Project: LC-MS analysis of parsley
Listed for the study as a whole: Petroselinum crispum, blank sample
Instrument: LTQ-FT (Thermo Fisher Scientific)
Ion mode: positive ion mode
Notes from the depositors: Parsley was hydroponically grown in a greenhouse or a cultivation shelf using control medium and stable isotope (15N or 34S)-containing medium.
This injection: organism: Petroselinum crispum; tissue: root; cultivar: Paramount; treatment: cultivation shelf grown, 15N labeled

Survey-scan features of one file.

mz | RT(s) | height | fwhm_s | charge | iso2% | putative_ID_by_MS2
635.2905 | 4187 | 3.6e5 | 22 | - | - |
405.1999 | 4203 | 3.3e5 | 18 | - | - |
517.7160 | 4203 | 2.4e5 | 18 | - | - |
967.4217 | 4203 | 1.9e5 | 18 | - | - |
560.3224 | 4203 | 1.7e5 | 14 | - | - |
959.6738 | 4203 | 1.7e5 | 22 | - | - |
553.2484 | 4205 | 1.0e8 | 18 | 1 | 8 |
552.2520 | 4205 | 1.0e7 | 18 | - | - |
1105.4928 | 4205 | 5.4e6 | 18 | 1 | 27 |
423.2094 | 4205 | 9.3e5 | 18 | 1 | - |
1104.4964 | 4205 | 9.1e5 | 18 | - | - |
477.2199 | 4205 | 6.7e5 | 18 | 1 | - |
1105.9935 | 4205 | 6.2e5 | 18 | 1 | - |
275.1464 | 4205 | 4.0e5 | 18 | - | - |
551.2539 | 4205 | 3.7e5 | 18 | - | - |
1381.6179 | 4205 | 3.5e5 | 11 | - | - |
562.9519 | 4205 | 2.3e5 | 18 | - | - |
243.1745 | 4205 | 2.2e5 | 18 | - | - |
1104.9931 | 4205 | 2.1e5 | 11 | - | - |
614.7431 | 4205 | 1.8e5 | 18 | - | - |
750.2053 | 4205 | 1.7e5 | 18 | - | - |
311.0818 | 4205 | 1.7e5 | 14 | - | - |
319.1853 | 4208 | 3.5e5 | 18 | - | - |
561.1961 | 4208 | 2.1e5 | 18 | - | - |
393.2534 | 4214 | 2.7e5 | 17 | - | - |
1117.4522 | 4214 | 2.6e5 | 14 | 1 | - |
565.2132 | 4218 | 5.8e5 | 19 | 1 | - |
651.3221 | 4227 | 5.3e5 | 18 | 1 | - |
587.2428 | 4252 | 1.6e5 | 25 | 1 | - |
625.2061 | 4265 | 2.9e5 | 23 | 1 | 11 |
391.2369 | 4268 | 6.9e6 | 23 | 1 | 4 |
390.2400 | 4268 | 3.8e5 | 23 | - | - |
781.4674 | 4268 | 2.8e5 | 19 | 1 | - |
247.0598 | 4272 | 2.7e5 | 32 | 1 | - |
495.2299 | 4285 | 9.4e5 | 20 | 1 | - |
599.2537 | 4285 | 3.0e5 | 32 | 1 | 9 |
217.0492 | 4289 | 3.7e5 | 28 | 1 | - |
677.3729 | 4299 | 6.7e5 | 19 | 1 | 9 |
694.3995 | 4299 | 2.5e5 | 19 | 1 | - |
659.3633 | 4299 | 2.0e5 | 23 | 1 | 9 |
377.2213 | 4299 | 1.7e5 | 24 | 1 | - |
581.2480 | 4313 | 2.3e5 | 24 | 1 | - |
391.2220 | 4323 | 4.1e5 | 15 | 1 | - |
404.2061 | 4340 | 3.1e5 | 24 | 1 | - |
387.1797 | 4343 | 7.9e5 | 28 | 1 | 4 |
790.3785 | 4343 | 4.5e5 | 24 | 1 | 24 |
811.3076 | 4343 | 3.5e5 | 28 | 1 | 21 |
425.1356 | 4343 | 2.9e5 | 28 | 1 | 7 |
409.2476 | 4356 | 1.8e5 | 23 | 1 | - |
611.2899 | 4375 | 2.4e5 | 21 | 1 | - |
253.0853 | 4385 | 1.7e7 | 28 | 1 | 1 |
505.1633 | 4390 | 8.0e5 | 24 | 1 | - |
657.2944 | 4393 | 3.1e5 | 17 | - | - |
405.2160 | 4399 | 5.9e5 | 21 | 1 | - |
365.1904 | 4446 | 1.6e6 | 27 | 1 | - |
773.4305 | 4446 | 1.8e5 | 18 | 1 | - |
409.2475 | 4449 | 3.9e5 | 23 | 1 | - |
939.3216 | 4471 | 3.5e5 | 21 | 1 | 18 |
361.2265 | 4484 | 2.4e6 | 23 | 1 | 3 |
743.4272 | 4484 | 5.9e5 | 23 | 1 | 11 |
721.4459 | 4487 | 4.5e5 | 16 | 1 | 12 |
383.2082 | 4487 | 2.5e5 | 26 | 1 | - |
759.4011 | 4487 | 2.2e5 | 23 | 1 | 17 |
317.1016 | 4501 | 5.6e5 | 26 | 1 | - |
449.2164 | 4506 | 5.4e5 | 27 | 1 | 5 |
701.3369 | 4506 | 3.4e5 | 24 | 1 | 11 |
431.2061 | 4506 | 1.6e5 | 27 | 1 | - |
287.0910 | 4516 | 1.3e6 | 28 | 1 | - |
535.1959 | 4529 | 5.4e5 | 24 | 1 | 8 |
517.1852 | 4529 | 3.5e5 | 24 | 1 | - |
746.2798 | 4529 | 3.4e5 | 24 | 1 | 20 |
711.2429 | 4529 | 1.8e5 | 24 | 1 | - |
939.3223 | 4542 | 3.6e5 | 19 | 1 | 18 |
679.3893 | 4555 | 4.2e6 | 22 | 1 | 9 |
661.3785 | 4555 | 1.2e6 | 22 | 1 | 8 |
696.4159 | 4555 | 1.1e6 | 22 | 1 | 18 |
517.3368 | 4555 | 4.8e5 | 22 | 1 | - |
499.3262 | 4555 | 4.8e5 | 22 | 1 | - |
355.2839 | 4555 | 4.7e5 | 22 | 1 | - |
701.3745 | 4555 | 2.2e5 | 25 | 1 | - |
417.1904 | 4575 | 2.3e6 | 23 | 1 | 4 |
435.2008 | 4575 | 1.3e6 | 23 | 1 | 4 |
886.4203 | 4575 | 4.6e5 | 23 | 1 | - |
833.3729 | 4575 | 4.4e5 | 19 | 1 | 16 |
452.2276 | 4575 | 3.6e5 | 23 | 1 | 8 |
399.1799 | 4575 | 3.5e5 | 23 | 1 | - |
815.3621 | 4575 | 2.1e5 | 15 | 1 | - |
939.3228 | 4578 | 4.8e5 | 19 | 1 | 19 |
1113.4486 | 4578 | 2.0e5 | 19 | 1 | 27 |
715.2742 | 4582 | 7.6e5 | 22 | 1 | 11 |
591.2223 | 4582 | 2.4e5 | 22 | 1 | - |
679.3890 | 4648 | 2.3e5 | 24 | 1 | - |
421.2477 | 4683 | 6.5e5 | 29 | 1 | 4 |
627.2215 | 4692 | 2.4e6 | 24 | 1 | 9 |
1105.5047 | 4692 | 3.7e5 | 18 | 1 | 20 |
479.2894 | 4695 | 4.2e6 | 22 | 1 | 5 |
337.2734 | 4695 | 4.7e5 | 22 | 1 | - |
957.5716 | 4695 | 3.4e5 | 22 | 1 | - |
839.5088 | 4695 | 1.8e5 | 17 | 1 | - |
361.2267 | 4698 | 8.3e5 | 26 | 1 | - |
937.3050 | 4713 | 4.2e5 | 24 | 1 | 19 |
405.2163 | 4734 | 1.3e6 | 22 | 1 | 4 |
469.2687 | 4740 | 2.1e5 | 47 | 1 | - |
655.3891 | 4743 | 6.1e5 | 22 | 1 | 9 |
672.4160 | 4743 | 2.6e5 | 22 | 1 | - |
637.3793 | 4743 | 1.8e5 | 22 | 1 | - |
1061.4516 | 4772 | 1.0e6 | 20 | 1 | 27 |
1060.4547 | 4772 | 2.3e5 | 25 | - | - |
479.2894 | 4777 | 2.0e6 | 30 | 1 | 5 |
827.4047 | 4796 | 1.7e5 | 23 | 1 | 17 |
497.3102 | 4838 | 2.0e5 | 22 | 1 | - |
1003.4328 | 4838 | 1.8e5 | 26 | 1 | 24 |
681.4048 | 4887 | 2.3e5 | 23 | 1 | - |
857.4169 | 4887 | 2.2e5 | 23 | 1 | 18 |
521.3361 | 4891 | 7.8e6 | 33 | 1 | 5 |
1041.6658 | 4891 | 1.0e6 | 23 | 1 | 18 |
520.3394 | 4891 | 2.3e5 | 33 | - | - |
939.3216 | 4938 | 4.3e5 | 30 | 1 | 19 |
271.0962 | 4952 | 3.8e5 | 24 | 1 | - |
203.0336 | 4952 | 2.0e5 | 27 | 1 | - |
375.2419 | 4965 | 2.4e6 | 24 | 1 | 3 |
827.4053 | 4980 | 2.8e6 | 19 | 1 | 17 |
826.4089 | 4980 | 2.8e5 | 19 | - | - |
520.3397 | 4980 | 2.2e5 | 34 | - | - |
521.3361 | 4985 | 4.6e6 | 32 | 1 | 6 |
301.1794 | 4985 | 1.7e5 | 23 | 1 | - |
1041.6652 | 4990 | 2.8e5 | 19 | 1 | 14 |
939.3213 | 5003 | 3.6e5 | 17 | 1 | 20 |
455.2894 | 5023 | 1.6e6 | 24 | 1 | 4 |
903.5467 | 5023 | 2.0e5 | 29 | 1 | 13 |
523.2791 | 5052 | 6.6e5 | 35 | 1 | 5 |
337.2734 | 5057 | 3.3e5 | 83 | 1 | - |
449.2659 | 5062 | 5.4e5 | 97 | 1 | 4 |
347.2472 | 5076 | 1.3e6 | 28 | 1 | 3 |
693.4879 | 5076 | 3.3e5 | 20 | 1 | 10 |
795.5061 | 5076 | 2.4e5 | 28 | 1 | 12 |
793.4898 | 5109 | 6.9e5 | 30 | 1 | - |
345.2315 | 5112 | 6.7e6 | 26 | 1 | 3 |
689.4558 | 5112 | 2.2e6 | 22 | 1 | 11 |
344.2349 | 5112 | 3.7e5 | 26 | - | - |
688.4588 | 5112 | 2.4e5 | 22 | - | - |
534.3628 | 5146 | 4.8e5 | 23 | 1 | 11 |
499.3259 | 5146 | 4.3e5 | 23 | 1 | - |
517.3364 | 5146 | 2.8e5 | 23 | 1 | - |
355.2837 | 5146 | 2.4e5 | 23 | 1 | - |
539.3185 | 5146 | 1.7e5 | 31 | 1 | - |
301.1066 | 5157 | 1.4e6 | 28 | 1 | 3 |
233.0442 | 5157 | 1.1e6 | 28 | 1 | - |
1045.4562 | 5209 | 7.2e5 | 31 | 1 | 28 |
203.0337 | 5217 | 2.0e6 | 26 | 1 | - |
271.0963 | 5217 | 1.8e6 | 26 | 1 | - |
244.0603 | 5217 | 7.9e5 | 26 | 1 | - |
543.3626 | 5217 | 2.4e5 | 30 | - | - |
517.7179 | 5217 | 2.0e5 | 34 | - | - |
560.1598 | 5217 | 1.8e5 | 17 | - | - |
727.5075 | 5222 | 1.4e7 | 30 | 1 | 16 |
969.6741 | 5222 | 6.3e6 | 26 | 1 | 27 |
768.5347 | 5222 | 6.0e6 | 30 | 1 | 18 |
745.5182 | 5222 | 4.0e6 | 30 | 1 | 16 |
709.4971 | 5222 | 3.9e6 | 30 | 1 | 16 |
599.3880 | 5222 | 3.3e6 | 26 | 1 | 10 |
544.3786 | 5222 | 3.1e6 | 30 | 1 | 8 |
786.5445 | 5222 | 2.9e6 | 26 | 1 | 15 |
987.6867 | 5222 | 2.7e6 | 26 | 1 | 29 |
526.3675 | 5222 | 2.3e6 | 30 | 1 | 8 |
951.6653 | 5222 | 1.9e6 | 26 | 1 | 28 |
671.4819 | 5222 | 1.7e6 | 30 | 1 | 13 |
841.5547 | 5222 | 1.6e6 | 26 | 1 | - |
503.3516 | 5222 | 1.5e6 | 30 | 1 | - |
467.3305 | 5222 | 1.2e6 | 30 | 1 | 6 |
1010.7024 | 5222 | 1.1e6 | 26 | 1 | 31 |
1211.8444 | 5222 | 8.0e5 | 22 | - | - |
913.6495 | 5222 | 7.9e5 | 26 | 1 | - |
1028.7126 | 5222 | 7.8e5 | 26 | 1 | 23 |
750.5239 | 5222 | 7.7e5 | 30 | 1 | - |
617.3988 | 5222 | 7.6e5 | 30 | 1 | - |
712.5089 | 5222 | 7.4e5 | 26 | - | - |
762.5469 | 5222 | 5.4e5 | 26 | - | - |
357.2211 | 5222 | 5.3e5 | 30 | 1 | - |
823.5456 | 5222 | 5.1e5 | 26 | 1 | - |
1022.7277 | 5222 | 4.6e5 | 26 | 1 | - |
755.4289 | 5222 | 4.4e5 | 21 | - | - |
508.3565 | 5222 | 4.3e5 | 30 | 1 | - |
763.5394 | 5222 | 4.0e5 | 26 | - | - |
1229.8530 | 5222 | 3.4e5 | 22 | - | - |
804.5541 | 5222 | 3.4e5 | 26 | - | - |
992.6963 | 5222 | 3.1e5 | 22 | - | - |
689.4941 | 5222 | 3.0e5 | 26 | - | - |
567.3947 | 5222 | 2.9e5 | 26 | 1 | - |
815.5452 | 5222 | 2.9e5 | 26 | - | - |
1005.7068 | 5222 | 2.9e5 | 21 | - | - |
562.9526 | 5222 | 2.9e5 | 26 | - | - |
882.5831 | 5222 | 2.6e5 | 22 | - | - |
429.3149 | 5222 | 2.5e5 | 26 | - | - |
895.6407 | 5222 | 2.3e5 | 26 | 1 | - |
747.0888 | 5222 | 2.1e5 | 26 | - | - |
471.2689 | 5222 | 2.1e5 | 26 | - | - |
516.9736 | 5222 | 2.0e5 | 30 | - | - |
519.2118 | 5222 | 1.9e5 | 34 | - | - |
560.3226 | 5222 | 1.9e5 | 35 | - | - |
750.2063 | 5222 | 1.8e5 | 30 | - | - |
1083.7238 | 5222 | 1.8e5 | 22 | - | - |
325.2267 | 5222 | 1.7e5 | 35 | - | - |
959.6762 | 5222 | 1.7e5 | 30 | - | - |
485.3412 | 5226 | 5.2e6 | 30 | 1 | 6 |
284.2007 | 5226 | 1.1e6 | 30 | 1 | - |
581.3770 | 5226 | 8.4e5 | 26 | 1 | 16 |
640.4146 | 5226 | 7.8e5 | 26 | 1 | - |
859.5664 | 5226 | 6.3e5 | 26 | 1 | 20 |
653.4710 | 5226 | 5.4e5 | 30 | 1 | - |
573.3716 | 5226 | 3.9e5 | 30 | - | - |
470.3407 | 5226 | 3.5e5 | 30 | 1 | - |
398.2479 | 5226 | 2.9e5 | 30 | - | - |
574.3737 | 5226 | 2.5e5 | 22 | - | - |
931.6607 | 5226 | 2.3e5 | 22 | - | - |
225.1637 | 5226 | 2.2e5 | 26 | - | - |
658.4261 | 5226 | 2.2e5 | 26 | - | - |
690.4992 | 5226 | 2.2e5 | 26 | - | - |
266.1901 | 5226 | 2.1e5 | 35 | - | - |
785.5260 | 5226 | 2.0e5 | 26 | - | - |
614.7386 | 5226 | 2.0e5 | 40 | - | - |
629.4044 | 5226 | 1.8e5 | 26 | - | - |
856.6560 | 5230 | 1.7e5 | 27 | - | - |
396.2379 | 5235 | 5.2e5 | 23 | 1 | - |
379.2111 | 5235 | 4.0e5 | 23 | - | - |
621.3798 | 5235 | 2.3e5 | 18 | - | - |
797.6211 | 5235 | 1.8e5 | 39 | - | - |
417.1670 | 5239 | 1.9e5 | 18 | - | - |
433.2217 | 5244 | 4.5e5 | 28 | 1 | - |
473.2146 | 5244 | 2.1e5 | 23 | 1 | - |
401.1953 | 5276 | 2.6e6 | 25 | 1 | 5 |
419.2058 | 5276 | 1.4e6 | 25 | 1 | 4 |
436.2326 | 5276 | 5.4e5 | 30 | 1 | 7 |
854.4308 | 5276 | 4.4e5 | 25 | 1 | - |
441.1878 | 5279 | 1.6e5 | 36 | 1 | - |
497.3363 | 5371 | 3.1e6 | 47 | 1 | 5 |
993.6655 | 5371 | 3.6e5 | 31 | 1 | 13 |
373.2135 | 5397 | 3.5e5 | 31 | 1 | - |
811.4102 | 5402 | 2.0e5 | 25 | 1 | 15 |
523.3520 | 5423 | 9.5e5 | 46 | 1 | 6 |
193.0857 | 5433 | 1.7e5 | 30 | 1 | - |
841.4201 | 5443 | 2.1e5 | 24 | 1 | - |
619.4246 | 5457 | 1.9e5 | 25 | 1 | - |
811.4103 | 5487 | 6.5e5 | 24 | 1 | 17 |
473.2530 | 5500 | 1.7e5 | 23 | 1 | - |
473.2528 | 5572 | 1.8e5 | 24 | 1 | - |
523.3523 | 5591 | 3.6e5 | 66 | 1 | 5 |
193.0857 | 5608 | 2.4e5 | 29 | 1 | - |
429.1305 | 5608 | 1.6e5 | 29 | 1 | - |
827.3835 | 5623 | 3.5e5 | 27 | 1 | 14 |
326.2111 | 5693 | 6.1e5 | 25 | 1 | 3 |
555.4197 | 5832 | 2.1e5 | 19 | - | - |
605.4096 | 5837 | 2.8e5 | 26 | 1 | - |
531.3829 | 5842 | 1.7e5 | 21 | 1 | - |
877.5967 | 5842 | 1.7e5 | 15 | 1 | - |
328.2268 | 5846 | 3.7e5 | 24 | 1 | - |
327.2711 | 5852 | 1.7e5 | 621 | - | - |
403.2322 | 5860 | 1.9e5 | 24 | 1 | - |
425.2143 | 5860 | 1.7e5 | 24 | - | - |
639.5556 | 5961 | 2.6e5 | 40 | - | - |
268.2058 | 5969 | 1.5e6 | 24 | 1 | - |
697.5335 | 5969 | 1.3e6 | 17 | 1 | 14 |
471.3619 | 5969 | 1.3e6 | 20 | 1 | 6 |
666.6031 | 5969 | 7.3e5 | 31 | 1 | 21 |
512.3882 | 5969 | 5.6e5 | 20 | 1 | - |
738.5603 | 5969 | 4.8e5 | 17 | 1 | 18 |
453.3510 | 5969 | 4.7e5 | 20 | 1 | - |
309.2323 | 5969 | 4.4e5 | 24 | 1 | - |
783.6467 | 5969 | 4.2e5 | 24 | 1 | 24 |
715.5435 | 5969 | 4.0e5 | 17 | 1 | - |
643.5856 | 5969 | 2.9e5 | 31 | 1 | 17 |
282.2790 | 5969 | 2.8e5 | 31 | 1 | - |
824.6720 | 5969 | 2.7e5 | 24 | 1 | - |
869.7584 | 5969 | 2.0e5 | 24 | 1 | 31 |
756.5704 | 5969 | 1.6e5 | 20 | 1 | - |
640.5646 | 5974 | 3.5e5 | 36 | - | - |
951.8419 | 5974 | 1.7e5 | 31 | 1 | 57 |
649.5581 | 5990 | 2.1e5 | 29 | 1 | - |
961.8424 | 5990 | 1.9e5 | 29 | 1 | 40 |
605.4091 | 6015 | 2.8e5 | 32 | 1 | - |
467.2793 | 6022 | 3.3e5 | 14 | 1 | - |
832.4660 | 6022 | 1.9e5 | 14 | - | - |
621.4421 | 6025 | 1.1e6 | 16 | 1 | - |
449.2688 | 6040 | 3.9e5 | 23 | 1 | - |
409.2737 | 6048 | 5.9e5 | 35 | 1 | - |
454.3316 | 6048 | 5.3e5 | 14 | 1 | - |
426.3001 | 6048 | 3.6e5 | 14 | 1 | - |
484.3055 | 6052 | 1.2e6 | 17 | 1 | 7 |
950.5775 | 6052 | 9.3e5 | 17 | 1 | 28 |
393.2437 | 6052 | 3.2e5 | 17 | 1 | - |
505.2354 | 6052 | 2.4e5 | 17 | 1 | - |
512.3364 | 6052 | 1.6e5 | 21 | 1 | - |
207.1015 | 6055 | 1.8e5 | 17 | - | - |
391.2628 | 6058 | 2.8e6 | 17 | 1 | - |
436.3207 | 6058 | 1.6e6 | 17 | 1 | 6 |
408.2894 | 6058 | 5.1e5 | 17 | - | - |
422.3051 | 6058 | 3.5e5 | 17 | 1 | - |
429.2190 | 6058 | 2.5e5 | 17 | 1 | - |
413.2446 | 6058 | 2.5e5 | 17 | - | - |
819.4740 | 6058 | 2.1e5 | 13 | - | - |
454.3317 | 6068 | 1.7e5 | 14 | - | - | C29H44NO3+
538.3895 | 6072 | 3.0e5 | 25 | 1 | - |
605.4099 | 6093 | 4.3e5 | 67 | 1 | - |
811.4124 | 6114 | 2.4e5 | 30 | 1 | - |
391.2634 | 6119 | 2.7e5 | 18 | 1 | - |
925.2730 | 6158 | 2.6e5 | 46 | 1 | 56 |
924.2716 | 6161 | 2.8e5 | 44 | - | - |
666.6033 | 6164 | 1.7e5 | 159 | 1 | 22 |
765.4069 | 6170 | 2.0e5 | 13 | 1 | - |
538.3898 | 6187 | 3.2e5 | 15 | - | - |
468.3475 | 6191 | 5.4e5 | 16 | 1 | - |
423.2895 | 6191 | 2.9e5 | 16 | - | - |
454.3325 | 6191 | 1.7e5 | 16 | - | - |
580.4005 | 6202 | 2.1e5 | 24 | 1 | - |
600.4157 | 6215 | 5.3e5 | 35 | 1 | 9 |
599.4098 | 6234 | 4.1e5 | 35 | - | - |
807.5336 | 6242 | 1.2e6 | 14 | 1 | 24 |
375.2682 | 6242 | 1.2e6 | 17 | 1 | - |
415.2609 | 6242 | 9.2e5 | 17 | 1 | 5 |
438.3368 | 6242 | 6.9e5 | 14 | 1 | - |
431.2346 | 6242 | 5.0e5 | 17 | 1 | - |
823.5064 | 6242 | 3.2e5 | 13 | - | - |
410.3053 | 6245 | 3.9e5 | 17 | 1 | - |
527.3141 | 6245 | 1.7e5 | 17 | - | - |
837.5441 | 6248 | 9.4e5 | 14 | 1 | 19 |
853.5146 | 6248 | 1.9e5 | 14 | 1 | - |
423.2893 | 6252 | 2.2e6 | 19 | 1 | - |
445.2714 | 6252 | 1.1e6 | 19 | 1 | 4 |
867.5542 | 6252 | 9.6e5 | 13 | 1 | 18 |
468.3476 | 6252 | 7.8e5 | 19 | 1 | - |
461.2452 | 6252 | 4.8e5 | 19 | 1 | - |
454.3317 | 6252 | 4.5e5 | 16 | 1 | - |
589.4106 | 6252 | 2.2e5 | 22 | 1 | - |
850.2526 | 6279 | 3.4e5 | 31 | 1 | 77 |
